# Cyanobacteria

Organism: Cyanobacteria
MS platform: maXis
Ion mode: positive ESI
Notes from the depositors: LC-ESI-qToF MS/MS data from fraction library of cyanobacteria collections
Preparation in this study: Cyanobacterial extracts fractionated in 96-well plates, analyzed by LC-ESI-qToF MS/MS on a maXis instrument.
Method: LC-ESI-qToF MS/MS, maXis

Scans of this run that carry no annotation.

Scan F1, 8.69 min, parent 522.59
mz_values <- c(522.60, 520.58, 388.84, 320.86, 226.95, 184.89, 390.87, 520.44, 243.17, 300.90, 430.91, 321.87, 361.91, 520.39, 520.97, 470.24, 488.83, 519.34, 519.85, 175.95, 250.95, 383.27)
intensity_values <- c(100, 17, 13, 11, 9, 9, 9, 7, 6, 6, 6, 5, 5, 5, 5, 5, 5, 5, 5, 5, 5, 5)

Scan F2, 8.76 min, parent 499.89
mz_values <- c(226.95, 158.96, 496.56, 362.93, 496.81, 497.58, 227.96, 184.89, 90.98, 388.85, 217.12, 363.17, 252.87, 91.64, 466.81, 459.26, 182.89, 497.82, 149.83, 159.97, 181.16, 499.52)
intensity_values <- c(100, 36, 27, 17, 16, 15, 13, 12, 10, 9, 9, 9, 9, 8, 8, 8, 7, 7, 7, 7, 7, 7)

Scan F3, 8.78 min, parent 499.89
mz_values <- c(226.95, 158.97, 362.93, 496.82, 430.91, 184.89, 496.57, 294.94, 226.53, 497.31, 500.25, 329.16, 80.45, 497.57, 462.04, 81.12, 227.95, 320.87, 87.26, 216.64, 252.87, 456.84)
intensity_values <- c(100, 24, 19, 10, 9, 8, 8, 7, 7, 6, 6, 6, 6, 6, 5, 5, 5, 5, 5, 5, 5, 5)

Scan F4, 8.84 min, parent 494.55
mz_values <- c(494.56, 226.95, 362.93, 430.92, 158.97, 130.06, 471.80, 494.77, 243.29, 140.08, 492.25, 492.48, 163.81, 343.83, 380.40, 373.91, 491.81, 362.98, 478.54, 270.32, 261.13, 271.32)
intensity_values <- c(100, 11, 2, 1, 1, 1, 1, 1, 1, 1, 1, 1, 1, 1, 1, 1, 1, 1, 1, 1, 1, 1)

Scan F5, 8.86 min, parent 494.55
mz_values <- c(494.56, 226.95, 494.51, 362.93, 159.97, 294.93, 242.29, 243.28, 158.96, 494.31, 492.81, 270.32, 136.81, 494.47, 494.39, 192.21, 211.22, 319.31, 494.94, 326.88, 370.35, 489.83)
intensity_values <- c(100, 11, 2, 2, 2, 1, 1, 1, 1, 1, 1, 1, 1, 1, 1, 1, 1, 1, 1, 1, 1, 1)

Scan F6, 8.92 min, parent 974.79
mz_values <- c(226.95, 430.92, 702.86, 838.83, 362.92, 634.87, 294.94, 770.84, 906.82, 90.98, 469.03, 907.82, 631.15, 158.97, 371.16, 703.87, 542.74, 505.15, 840.86, 907.08, 460.94, 566.90)
intensity_values <- c(100, 34, 25, 24, 24, 19, 14, 12, 11, 10, 10, 10, 9, 9, 9, 8, 8, 8, 8, 8, 8, 8)

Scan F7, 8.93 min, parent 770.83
mz_values <- c(226.95, 158.96, 362.93, 498.90, 430.92, 634.88, 566.89, 702.86, 431.92, 227.95, 429.34, 215.41, 156.99, 464.89, 474.97, 156.03, 500.07, 651.86, 294.94, 315.50, 242.93, 220.55)
intensity_values <- c(100, 37, 35, 34, 22, 17, 16, 12, 9, 9, 9, 8, 8, 7, 7, 7, 6, 6, 6, 6, 6, 6)

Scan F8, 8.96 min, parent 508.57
mz_values <- c(508.58, 439.15, 371.17, 505.32, 440.15, 362.92, 188.60, 226.95, 508.33, 282.32, 374.91, 352.82, 413.73, 269.21, 320.87, 417.95, 443.01, 324.85, 508.66, 125.12, 258.13, 271.13)
intensity_values <- c(100, 8, 7, 5, 5, 4, 4, 4, 4, 3, 3, 3, 3, 3, 3, 3, 3, 3, 3, 3, 3, 3)

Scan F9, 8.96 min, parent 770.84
mz_values <- c(226.95, 430.91, 158.96, 498.90, 634.88, 362.93, 566.89, 702.86, 770.83, 294.95, 567.40, 692.75, 52.52, 451.61, 159.98, 292.71, 246.16, 396.14, 673.46, 56.03, 643.13, 312.33)
intensity_values <- c(100, 43, 28, 23, 20, 19, 12, 10, 9, 9, 8, 8, 8, 8, 7, 7, 7, 7, 7, 7, 6, 6)

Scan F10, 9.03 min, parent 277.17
mz_values <- c(277.18, 275.16, 277.15, 210.04, 179.80, 107.97, 238.05, 256.06, 258.20)
intensity_values <- c(100, 17, 10, 7, 6, 6, 5, 5, 4)

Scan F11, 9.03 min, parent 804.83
mz_values <- c(226.95, 430.92, 362.93, 566.88, 801.49, 498.90, 499.90, 301.19, 352.83, 651.89, 803.04, 309.89, 737.58, 146.12, 741.68, 158.96, 498.83, 166.11, 276.10, 453.13, 158.98, 804.50)
intensity_values <- c(100, 37, 33, 19, 16, 11, 11, 10, 9, 9, 9, 9, 9, 9, 9, 8, 8, 8, 8, 8, 8, 8)

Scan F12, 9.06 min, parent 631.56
mz_values <- c(226.95, 362.93, 158.96, 631.57, 430.91, 498.90, 631.45, 140.10, 628.39, 363.92, 268.32, 182.46, 142.12, 504.29, 499.90, 313.33, 628.88, 285.14, 495.56, 551.00, 232.89, 565.12)
intensity_values <- c(100, 44, 41, 36, 32, 24, 11, 10, 10, 10, 9, 9, 8, 8, 8, 8, 8, 8, 8, 8, 7, 7)

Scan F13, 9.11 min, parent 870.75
mz_values <- c(226.95, 566.89, 158.97, 430.92, 362.92, 666.44, 498.90, 867.55, 725.87, 870.66, 216.92, 413.93, 635.88, 48.37, 218.03, 870.51, 336.94, 624.85, 735.63, 735.82, 302.98, 690.00)
intensity_values <- c(100, 57, 20, 18, 15, 12, 12, 10, 10, 10, 9, 9, 9, 8, 8, 8, 8, 8, 8, 8, 8, 8)

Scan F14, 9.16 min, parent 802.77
mz_values <- c(226.95, 362.92, 158.96, 566.88, 430.91, 498.91, 424.79, 799.41, 576.66, 770.85, 133.03, 156.99, 446.85, 59.54, 227.96, 363.94, 802.90, 800.13, 801.27, 336.91, 489.63, 596.84)
intensity_values <- c(100, 50, 33, 20, 19, 17, 16, 10, 10, 10, 10, 9, 9, 9, 9, 9, 9, 9, 9, 8, 8, 8)

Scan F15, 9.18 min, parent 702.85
mz_values <- c(430.92, 226.95, 158.96, 362.93, 566.89, 699.50, 498.90, 698.99, 699.99, 431.92, 431.95, 700.89, 226.85, 634.87, 366.33, 430.97, 567.91, 159.96, 702.62, 174.22, 226.89, 567.02)
intensity_values <- c(100, 74, 46, 41, 25, 19, 16, 11, 10, 8, 7, 7, 7, 7, 7, 7, 6, 6, 6, 6, 6, 6)

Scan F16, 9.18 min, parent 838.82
mz_values <- c(226.95, 566.89, 702.87, 634.87, 158.96, 362.93, 430.91, 498.90, 838.60, 567.90, 715.79, 294.94, 114.58, 704.86, 236.17, 363.94, 50.75, 770.84, 313.13, 836.78, 164.91, 192.64)
intensity_values <- c(100, 30, 23, 17, 15, 14, 12, 9, 8, 8, 7, 7, 7, 7, 7, 6, 6, 6, 5, 5, 5, 5)

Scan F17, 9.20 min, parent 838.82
mz_values <- c(226.95, 702.86, 566.88, 430.91, 498.90, 362.93, 634.87, 294.94, 158.97, 567.89, 770.85, 431.91, 554.82, 838.68, 363.93, 703.87, 771.87, 568.90, 464.94, 636.87, 227.96, 57.45)
intensity_values <- c(100, 49, 49, 30, 17, 16, 16, 10, 9, 9, 9, 7, 6, 6, 6, 6, 5, 5, 5, 4, 4, 4)

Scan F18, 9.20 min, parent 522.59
mz_values <- c(522.60, 320.86, 216.91, 519.38, 520.58, 201.65, 477.99, 388.85, 518.22, 195.96, 320.96, 362.93, 489.30, 482.94, 520.55, 282.28, 457.84, 184.89, 254.28, 287.94, 318.13, 520.50)
intensity_values <- c(100, 23, 13, 12, 10, 10, 9, 9, 8, 8, 8, 8, 8, 7, 7, 7, 7, 7, 7, 7, 7, 7)

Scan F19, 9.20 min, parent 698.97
mz_values <- c(226.95, 430.91, 362.93, 566.89, 634.87, 698.99, 498.90, 158.96, 294.94, 227.95, 425.14, 537.71, 343.22, 669.96, 66.97, 243.12, 404.21, 624.84, 696.57, 382.86, 427.16, 563.86)
intensity_values <- c(100, 73, 40, 38, 30, 28, 20, 19, 14, 13, 11, 9, 8, 8, 8, 8, 8, 8, 8, 8, 8, 8)

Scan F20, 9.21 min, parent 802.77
mz_values <- c(226.95, 430.91, 362.92, 498.90, 158.96, 566.88, 320.87, 733.37, 634.87, 218.92, 666.86, 134.06, 367.91, 277.14, 799.47, 799.88, 196.02, 668.16, 702.86, 800.86, 635.85, 802.70)
intensity_values <- c(100, 39, 20, 19, 16, 12, 10, 10, 10, 9, 9, 9, 8, 8, 8, 8, 8, 8, 8, 8, 7, 7)

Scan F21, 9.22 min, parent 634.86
mz_values <- c(226.95, 430.91, 362.93, 158.96, 498.90, 631.58, 431.92, 632.58, 634.58, 432.92, 632.76, 294.93, 634.69, 632.44, 566.88, 631.45, 159.97, 136.79, 520.58, 224.04, 558.57, 363.93)
intensity_values <- c(100, 96, 92, 43, 36, 22, 20, 13, 13, 12, 11, 10, 10, 9, 9, 8, 8, 8, 8, 7, 7, 7)

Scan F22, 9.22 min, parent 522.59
mz_values <- c(522.60, 520.58, 252.88, 320.87, 73.08, 522.68, 456.85, 184.89, 218.92, 324.33, 327.09, 475.47, 519.35, 385.18, 386.99, 254.28, 255.29, 270.32, 226.95, 330.84, 146.12, 284.30)
intensity_values <- c(100, 21, 14, 12, 10, 9, 9, 8, 8, 8, 8, 8, 8, 8, 8, 7, 7, 7, 7, 7, 7, 6)

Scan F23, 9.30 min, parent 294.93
mz_values <- c(158.96, 226.95, 293.24, 140.53, 159.97, 253.13, 187.12, 295.17, 160.13, 293.19, 161.14, 180.06)
intensity_values <- c(100, 35, 20, 10, 9, 8, 8, 7, 7, 6, 6, 6)

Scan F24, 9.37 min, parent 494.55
mz_values <- c(494.57, 226.95, 362.93, 270.32, 430.92, 294.95, 242.28, 357.15, 485.08, 272.20, 425.13, 361.32, 494.66, 242.31, 494.39, 158.97, 115.62, 363.18, 494.84, 207.44, 229.61, 427.91)
intensity_values <- c(100, 36, 8, 6, 6, 5, 4, 4, 4, 4, 3, 3, 3, 3, 3, 3, 3, 3, 3, 3, 3, 3)

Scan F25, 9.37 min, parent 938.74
mz_values <- c(226.95, 702.87, 634.87, 362.92, 158.96, 498.91, 430.91, 770.84, 399.21, 869.68, 326.87, 336.93, 457.18, 305.14, 226.10, 838.83, 309.29, 405.83, 216.92, 388.85, 938.56, 635.89)
intensity_values <- c(100, 31, 25, 22, 20, 19, 15, 14, 12, 11, 10, 10, 10, 10, 9, 9, 9, 8, 8, 8, 8, 8)

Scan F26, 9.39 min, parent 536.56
mz_values <- c(536.57, 284.30, 226.95, 362.94, 534.33, 285.29, 326.82, 270.32, 252.87, 536.33, 504.32, 373.65, 242.28, 129.99, 254.28, 256.29, 337.80, 533.34, 336.93, 430.90, 403.34, 504.80)
intensity_values <- c(100, 46, 15, 14, 10, 9, 9, 8, 8, 8, 7, 7, 7, 7, 7, 7, 7, 7, 6, 6, 6, 6)

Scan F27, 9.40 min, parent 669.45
mz_values <- c(226.95, 430.91, 362.92, 669.46, 158.96, 283.26, 634.87, 66.76, 396.26, 130.16, 498.90, 311.30, 284.26, 363.25, 397.12, 294.94, 500.92, 667.40, 580.23, 161.02, 363.93, 159.97)
intensity_values <- c(100, 33, 31, 30, 25, 16, 13, 12, 12, 12, 12, 11, 11, 11, 10, 10, 10, 10, 9, 9, 9, 9)

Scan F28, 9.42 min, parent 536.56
mz_values <- c(536.58, 284.29, 533.82, 270.32, 329.25, 495.67, 226.95, 534.56, 158.96, 536.30, 143.48, 282.29, 471.82, 453.79, 318.80, 350.60, 385.12, 492.55, 340.37, 424.95, 534.85, 334.96)
intensity_values <- c(100, 22, 14, 13, 12, 8, 8, 7, 6, 6, 6, 6, 6, 6, 5, 5, 5, 5, 5, 5, 5, 5)

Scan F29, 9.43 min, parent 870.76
mz_values <- c(226.95, 566.89, 158.96, 430.91, 362.93, 770.85, 867.55, 868.67, 498.90, 870.59, 565.25, 153.36, 870.68, 337.23, 568.89, 693.55, 214.14, 465.68, 830.62, 805.60, 227.97, 84.61)
intensity_values <- c(100, 19, 17, 17, 15, 14, 11, 10, 9, 9, 8, 8, 8, 7, 7, 7, 7, 7, 7, 7, 6, 6)

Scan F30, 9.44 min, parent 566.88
mz_values <- c(362.93, 226.95, 158.97, 294.94, 430.92, 363.93, 498.90, 566.63, 284.29, 295.94, 227.05, 532.85, 173.96, 362.99, 431.92, 567.04, 90.99, 564.61, 90.97, 267.99, 361.66, 452.83)
intensity_values <- c(100, 85, 75, 53, 40, 22, 16, 14, 14, 13, 11, 11, 11, 11, 11, 11, 10, 10, 9, 9, 9, 8)
